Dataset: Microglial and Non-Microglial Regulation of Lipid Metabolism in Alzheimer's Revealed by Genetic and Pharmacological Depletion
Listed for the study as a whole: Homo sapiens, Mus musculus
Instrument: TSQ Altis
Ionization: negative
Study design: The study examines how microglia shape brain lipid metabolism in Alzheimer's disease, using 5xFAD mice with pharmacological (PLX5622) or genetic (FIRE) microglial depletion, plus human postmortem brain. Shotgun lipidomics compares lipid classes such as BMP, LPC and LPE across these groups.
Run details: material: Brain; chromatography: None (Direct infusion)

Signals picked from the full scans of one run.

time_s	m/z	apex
8	926.7	5.5e4
8	883.9	5.3e4
8	861.2	5.2e4
8	630.9	4.9e4
8	685.7	4.7e4
8	917.3	4.6e4
8	613.8	4.5e4
8	738.9	4.4e4
8	636.8	4.4e4
8	735.2	4.2e4
8	660.7	4.1e4
8	652.6	3.6e4
9	810.3	1.8e5
9	890.6	1.3e5
9	786.3	1.1e5
9	787.5	1.1e5
9	692.6	6.3e4
9	924.7	5.9e4
9	858.3	5.9e4
9	674.0	5.8e4
9	799.8	5.6e4
9	669.3	5.6e4
9	936.4	5.1e4
9	922.5	4.9e4
9	667.4	4.7e4
9	957.4	4.1e4
9	931.4	3.7e4
9	951.7	3.6e4
9	985.8	3.0e4
10	816.4	1.6e5
10	784.5	1.5e5
10	656.2	1.4e5
10	830.4	1.2e5
10	719.3	1.0e5
10	736.2	9.1e4
10	675.1	8.8e4
10	714.3	8.7e4
10	884.7	7.9e4
10	627.5	7.9e4
10	850.3	6.3e4
10	699.3	6.1e4
10	653.1	5.6e4
10	706.0	5.6e4
10	707.1	5.5e4
10	664.3	5.5e4
10	899.5	5.4e4
10	634.0	5.4e4
10	933.1	5.4e4
10	649.5	5.3e4
10	677.6	5.0e4
10	666.8	4.8e4
10	670.6	4.7e4
10	626.5	4.6e4
10	733.8	4.1e4
10	734.5	4.0e4
10	949.5	3.5e4
10	998.8	2.9e4
10	758.5	1.1e5
10	710.6	9.9e4
10	658.2	8.5e4
10	732.4	8.4e4
10	659.3	7.7e4
10	904.5	6.1e4
10	868.3	5.8e4
10	636.1	5.1e4
10	855.4	4.5e4
10	902.8	4.3e4
10	942.1	3.9e4
10	893.3	3.6e4
10	991.6	3.5e4
10	946.6	3.4e4
10	996.0	3.4e4
11	740.5	1.3e5
11	856.5	9.5e4
11	771.5	9.4e4
11	731.2	7.6e4
11	803.5	7.3e4
11	620.2	6.4e4
11	629.9	6.4e4
11	663.8	6.2e4
11	870.3	6.0e4
11	662.3	5.4e4
11	606.5	4.5e4
11	915.8	4.3e4
11	874.1	3.8e4
11	707.6	3.5e4
12	756.6	1.7e5
12	826.5	8.8e4
12	676.4	7.1e4
12	713.7	6.1e4
12	876.1	5.6e4
12	656.7	5.6e4
12	928.5	5.4e4
12	650.6	5.2e4
12	896.7	4.7e4
12	610.5	4.6e4
12	911.5	4.4e4
12	953.7	4.3e4
12	956.6	4.2e4
12	920.8	3.7e4
